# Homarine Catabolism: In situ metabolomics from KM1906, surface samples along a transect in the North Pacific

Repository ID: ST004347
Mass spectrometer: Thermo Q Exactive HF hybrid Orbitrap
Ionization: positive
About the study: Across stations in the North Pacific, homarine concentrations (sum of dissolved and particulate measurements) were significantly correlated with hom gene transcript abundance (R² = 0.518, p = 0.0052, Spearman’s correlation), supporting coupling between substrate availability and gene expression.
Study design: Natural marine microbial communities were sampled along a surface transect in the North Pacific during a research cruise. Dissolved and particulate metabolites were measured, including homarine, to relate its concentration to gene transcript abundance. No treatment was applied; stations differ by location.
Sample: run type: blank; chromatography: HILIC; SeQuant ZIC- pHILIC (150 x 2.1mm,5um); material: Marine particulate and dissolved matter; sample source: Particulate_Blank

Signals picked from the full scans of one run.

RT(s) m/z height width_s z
164 136.076 2.5e4 44 -
165 94.547 4.4e4 15 -
165 260.151 2.4e4 8 -
166 239.149 2.8e4 154 -
166 160.023 2.3e4 12 -
167 310.045 3.2e4 9 -
167 158.081 2.7e4 14 -
167 226.165 2.7e4 34 -
167 278.139 2.3e4 18 -
167 266.007 2.3e4 15 -
168 185.165 3.3e4 93 -
168 214.180 2.3e4 20 -
170 94.546 6.8e4 54 -
170 437.346 2.7e4 81 -
170 300.202 2.5e4 8 -
170 310.061 2.4e4 37 -
171 227.310 2.7e4 37 -
171 383.114 2.7e4 21 -
172 186.953 2.3e4 72 -
172 663.455 2.3e4 20 -
173 124.076 2.3e4 20 -
174 181.107 6.6e4 30 -
174 227.201 2.6e4 39 -
174 181.134 2.3e4 27 -
175 198.134 2.5e4 14 -
175 175.039 3.4e4 23 -
177 253.109 7.2e4 22 -
177 73.085 3.0e4 46 -
177 235.098 4.2e4 23 -
178 60.058 3.3e4 13 -
179 149.117 2.5e4 12 -
181 243.207 3.1e4 101 -
181 383.114 2.7e4 23 -
181 221.140 2.5e4 15 -
183 143.118 2.7e4 136 -
183 356.279 2.4e4 15 -
184 158.137 3.4e4 137 -
185 520.355 4.3e4 87 -
185 160.133 3.0e4 47 -
185 302.306 2.9e4 37 -
185 257.153 2.7e4 33 -
185 266.007 2.3e4 17 -
186 127.063 1.0e5 20 -
186 291.106 4.1e4 32 -
186 428.276 2.4e4 39 -
187 312.229 3.3e4 73 -
188 148.097 2.8e4 26 -
189 94.547 5.2e4 9 -
189 148.112 2.6e4 136 -
190 240.232 2.3e4 6 -
191 233.186 4.1e4 22 -
191 325.081 3.6e4 37 -
191 120.056 3.0e4 19 -
191 106.066 2.4e4 8 -
192 93.045 5.2e4 55 -
192 87.056 3.4e4 25 -
192 104.037 3.2e4 182 -
192 68.050 2.8e4 140 -
193 199.110 1.0e5 24 -
193 218.211 3.1e4 131 -
193 138.066 2.7e4 31 -
194 96.056 4.3e4 18 -
194 108.045 2.8e4 36 -
195 60.058 3.9e4 17 -
195 310.045 3.1e4 77 -
195 227.311 2.4e4 8 -
196 420.332 2.8e4 49 -
196 186.185 2.4e4 46 -
196 474.894 2.4e4 47 -
197 310.061 2.7e4 130 -
197 166.086 2.5e4 73 -
198 298.165 3.0e4 103 -
199 205.086 2.3e4 66 -
200 246.243 2.5e4 24 -
200 147.984 2.5e4 5 -
200 680.481 3.6e4 17 -
200 354.337 2.3e4 11 -
201 152.068 3.9e4 23 -
202 216.095 3.7e4 24 -
204 261.243 2.7e4 44 -
204 469.939 2.4e4 44 -
204 344.299 2.4e4 8 -
205 125.096 2.3e4 67 -
206 176.092 2.8e4 22 -
207 227.308 2.6e4 40 -
207 199.054 2.5e4 49 -
208 170.078 7.9e4 20 -
208 369.428 2.6e4 21 -
208 160.133 2.5e4 37 -
209 141.114 8.7e4 54 -
209 154.080 6.0e4 20 -
209 203.184 3.4e4 11 -
209 229.199 3.3e4 70 -
209 125.079 2.5e4 22 -
209 97.017 2.3e4 45 -
210 172.091 9.4e4 21 -
210 172.153 3.0e4 151 -
210 275.175 2.7e4 19 -
210 158.081 2.7e4 49 -
210 399.395 2.7e4 83 -
210 160.023 2.3e4 90 -
211 95.050 5.3e4 35 -
211 216.095 4.2e4 16 -
211 227.201 3.0e4 119 -
212 234.185 3.8e4 133 -
212 219.048 2.3e4 30 -
213 663.454 3.1e4 127 -
215 170.100 3.9e4 34 -
215 180.045 2.8e4 77 -
216 173.100 4.9e4 11 -
217 218.139 2.7e4 29 -
217 366.373 2.5e4 44 -
218 416.373 2.4e4 34 -
218 340.394 2.4e4 7 -
219 60.058 3.3e4 23 -
220 427.141 3.1e4 107 -
220 184.097 2.4e4 43 -
220 330.264 2.3e4 13 -
221 154.086 2.6e4 39 -
221 344.299 2.3e4 17 -
223 354.337 2.3e4 68 -
223 270.038 3.7e4 146 -
224 315.301 6.1e4 25 -
224 181.127 4.9e4 17 -
225 230.248 1.0e5 28 -
225 396.916 4.4e4 158 -
225 107.061 3.0e4 20 -
225 231.251 2.9e4 6 -
225 122.547 2.9e4 18 -
225 394.353 2.8e4 105 -
225 428.276 2.7e4 39 -
226 136.076 2.6e4 58 -
227 120.056 3.3e4 13 -
227 258.279 2.4e4 18 -
228 110.072 3.1e4 85 -
228 137.081 2.5e4 17 -
228 65.027 2.3e4 81 -
230 138.066 2.5e4 72 -
230 447.347 2.3e4 88 -
230 275.277 2.3e4 17 -
231 125.082 2.9e4 164 -
231 383.114 2.8e4 118 -
232 143.082 4.1e4 28 -
233 86.097 5.6e4 25 -
233 230.085 4.9e4 12 -
233 202.217 2.3e4 34 -
234 338.056 5.4e4 211 -
234 141.113 9.1e4 18 -
234 94.546 5.5e4 14 -
234 117.103 2.5e4 84 -
234 358.234 2.4e4 8 -
235 359.205 2.5e4 84 -
235 73.533 2.3e4 36 -
236 275.091 2.5e4 22 -
236 215.164 2.3e4 14 -
237 420.332 3.3e4 71 -
238 302.306 2.6e4 36 -
238 246.243 2.5e4 31 -
239 227.305 2.7e4 47 -
239 147.055 2.3e4 64 -
241 141.113 8.0e4 6 -
243 115.087 5.7e4 13 -
243 314.147 3.2e4 92 -
243 369.429 2.9e4 50 -
243 170.154 2.7e4 64 -
244 95.050 3.9e4 6 -
244 97.017 3.0e4 81 -
245 180.102 5.3e4 64 -
245 60.058 3.5e4 13 -
245 103.051 2.4e4 77 -
246 132.121 2.3e4 15 -
247 140.143 6.3e4 76 -
247 64.017 2.7e4 84 -
247 358.234 2.3e4 18 -
248 120.102 2.7e4 13 -
249 95.050 4.4e4 18 -
249 288.253 2.5e4 38 -
251 137.107 2.6e4 133 -
252 141.113 8.7e4 10 -
252 384.157 2.9e4 28 -
253 191.164 2.3e4 139 -
255 160.097 2.7e4 40 -
257 107.967 3.3e4 21 -
258 101.060 2.3e4 44 -
258 103.956 2.7e4 6 -
259 82.053 3.2e4 161 -
261 203.184 2.6e4 31 -
265 155.118 2.8e4 9 -
266 94.546 4.8e4 11 -
268 186.185 3.8e4 38 -
268 709.515 3.3e4 28 -
268 298.165 2.8e4 27 -
269 200.237 2.4e4 49 -
270 170.060 4.9e4 16 -
271 122.547 3.3e4 16 -
271 261.243 2.8e4 108 -
271 144.102 2.3e4 46 -
272 257.153 2.6e4 42 -
272 358.234 2.5e4 19 -
272 87.056 2.4e4 66 -
272 356.279 2.3e4 18 -
274 274.093 6.7e4 27 -
274 226.211 2.3e4 17 -
276 272.092 2.3e4 24 -
277 268.104 4.0e4 30 -
278 141.047 4.7e4 31 -
279 125.096 2.3e4 31 -
280 181.102 4.9e4 31 -
280 437.346 2.5e4 71 -
280 229.073 2.3e4 18 -
281 95.050 4.0e4 22 -
281 241.003 3.9e4 25 -
281 165.139 2.5e4 6 -
281 73.533 2.5e4 26 -
284 94.546 6.1e4 17 -
285 216.095 3.7e4 16 -
285 532.011 2.8e4 35 -
286 160.133 2.5e4 69 -
287 60.058 3.2e4 22 -
287 119.086 2.4e4 16 -
288 170.154 2.7e4 47 -
289 111.056 1.0e5 115 -
289 94.546 6.0e4 9 -
289 126.066 2.3e4 21 -
291 325.081 2.7e4 52 -
293 96.056 2.9e4 23 -
293 227.302 2.5e4 25 -
293 187.126 2.4e4 34 -
295 330.264 2.9e4 32 -
296 107.061 2.4e4 36 -
296 482.405 2.3e4 55 -
297 95.050 4.3e4 16 -
297 532.011 3.2e4 23 -
297 120.056 2.6e4 22 -
297 424.363 2.3e4 26 -
298 384.359 3.8e4 168 -
298 266.007 2.7e4 74 -
299 94.546 6.0e4 17 -
300 166.086 3.3e4 63 -
300 227.299 2.4e4 5 -
300 355.368 2.4e4 24 -
300 126.066 2.4e4 13 -
301 127.125 4.0e4 29 -
301 229.072 2.7e4 32 -
302 120.081 2.8e4 23 -
302 257.153 2.5e4 27 -
304 141.113 7.7e4 22 -
304 197.129 3.3e4 145 -
305 313.996 6.4e4 245 -
305 122.547 3.0e4 29 -
305 153.077 2.4e4 100 -
306 284.295 2.8e4 147 -
306 147.055 2.4e4 49 -
306 154.086 2.3e4 25 -
307 154.123 2.4e4 106 -
307 354.337 2.7e4 14 -
307 536.166 2.7e4 47 -
307 178.123 2.4e4 154 -
307 126.075 2.3e4 42 -
308 425.267 2.5e4 57 -
309 60.058 3.0e4 6 -
309 164.107 2.4e4 37 -
310 143.083 6.8e4 6 -
310 114.067 3.1e4 29 -
310 366.373 2.5e4 94 -
311 199.144 2.6e4 5 -
312 275.091 2.6e4 46 -
313 165.071 2.5e4 115 -
313 288.253 2.3e4 9 -
314 181.015 2.3e4 17 -
315 143.118 2.5e4 8 -
315 268.155 2.3e4 29 -
316 264.160 2.4e4 12 -
316 336.311 2.3e4 31 -
317 310.045 3.0e4 52 -
317 97.017 2.9e4 14 -
318 170.060 5.2e4 18 -
318 117.103 2.6e4 7 -
318 193.159 3.4e4 14 -
318 198.149 3.3e4 121 -
318 127.087 3.2e4 58 -
318 396.037 2.4e4 41 -
318 334.310 2.4e4 47 -
319 105.034 3.2e4 46 -
319 493.327 3.1e4 28 -
319 138.091 2.3e4 17 -
321 219.048 3.1e4 33 -
321 474.894 2.9e4 29 -
322 105.045 5.2e4 15 -
322 437.346 2.6e4 17 -
323 166.046 4.0e4 23 -
323 104.107 3.4e4 136 -
323 193.134 3.2e4 14 -
323 172.097 3.1e4 126 -
324 339.088 5.0e4 15 -
324 242.223 3.7e4 10 -
324 65.027 2.8e4 16 -
325 141.509 5.9e4 13 -
325 236.074 3.2e4 15 -
325 126.066 3.1e4 13 -
326 332.186 4.0e4 11 -
326 400.888 3.8e4 37 -
327 94.547 6.8e4 7 -
327 165.067 7.0e4 114 -
328 95.050 5.4e4 25 -
328 218.212 3.4e4 19 -
329 358.201 9.6e4 265 -
329 141.510 9.2e4 7 -
329 141.162 8.0e4 28 -
329 122.007 6.2e4 8 -
329 343.154 5.8e4 81 -
329 208.170 4.7e4 27 -
329 103.087 4.6e4 18 -
330 368.098 4.9e4 28 -
330 216.095 3.2e4 35 -
332 208.127 8.6e4 330 -
332 198.185 5.5e4 12 -
332 258.207 5.3e4 36 -
333 424.264 8.8e4 392 -
333 357.099 6.5e4 54 -
333 107.061 5.4e4 8 -
333 91.042 5.1e4 15 -
334 391.961 9.0e4 17 -
334 98.088 7.7e4 18 -
334 161.096 7.5e4 160 -
334 271.274 6.1e4 62 -
334 143.154 5.2e4 9 -
334 227.175 5.1e4 7 -
334 99.056 3.3e4 7 -
335 86.097 5.0e4 7 -
335 60.058 4.7e4 28 -
336 84.064 6.6e4 31 -
336 116.071 4.8e4 6 -
336 217.089 4.6e4 17 -
336 201.137 3.7e4 13 -
337 149.060 7.7e4 18 -
337 78.034 7.2e4 20 -
337 357.967 5.9e4 28 -
337 128.954 4.5e4 7 -
338 93.041 8.2e4 26 -
338 708.512 7.7e4 48 -
338 96.077 7.3e4 20 -
338 203.139 5.1e4 26 -
338 140.986 4.6e4 15 -
339 141.510 1.0e5 10 -
339 248.170 8.2e4 95 -
339 338.056 4.7e4 68 -
339 79.042 3.7e4 9 -
339 360.180 7.1e4 24 -
339 324.217 5.5e4 32 -
339 273.254 5.2e4 41 -
340 94.546 9.9e4 17 -
340 91.042 6.9e4 13 -
340 590.064 6.7e4 33 -
340 199.169 4.6e4 15 -
340 195.123 4.0e4 9 -
341 411.989 5.4e4 28 -
341 84.081 3.6e4 8 -
341 113.079 3.5e4 6 -
342 144.087 7.0e4 11 -
342 392.288 5.9e4 14 -
342 96.056 5.0e4 7 -
343 67.042 7.0e4 17 -
344 141.198 5.8e4 27 -
344 158.118 5.3e4 82 -
344 396.916 4.6e4 10 -
344 680.481 4.3e4 23 -
344 286.213 4.2e4 21 -
344 144.077 3.9e4 6 -
344 95.069 3.5e4 8 -
344 332.186 3.4e4 8 -
345 141.113 9.7e4 19 -
345 189.114 5.9e4 116 -
346 73.077 8.8e4 6 -
347 229.199 4.3e4 11 -
347 65.027 3.4e4 6 -
348 89.080 4.0e4 7 -
348 126.066 3.3e4 8 -
348 73.065 2.7e4 5 -
349 216.095 5.9e4 22 -
349 170.117 4.4e4 15 -
349 208.170 4.1e4 36 -
349 89.060 3.4e4 12 -
349 473.958 3.2e4 25 -
350 384.403 4.4e4 72 -
350 144.087 4.4e4 8 -
350 234.185 4.2e4 92 -
350 297.041 4.0e4 8 -
350 270.038 3.6e4 8 -
350 536.166 2.9e4 51 -
350 318.300 2.9e4 4 -
350 125.090 7.3e4 23 -
350 400.888 5.0e4 12 -
350 357.968 4.9e4 23 -
350 288.290 4.8e4 21 -
350 227.175 4.6e4 64 -
350 420.332 3.2e4 14 -
350 197.129 2.9e4 41 -
350 424.364 2.9e4 25 -
350 103.051 2.9e4 29 -
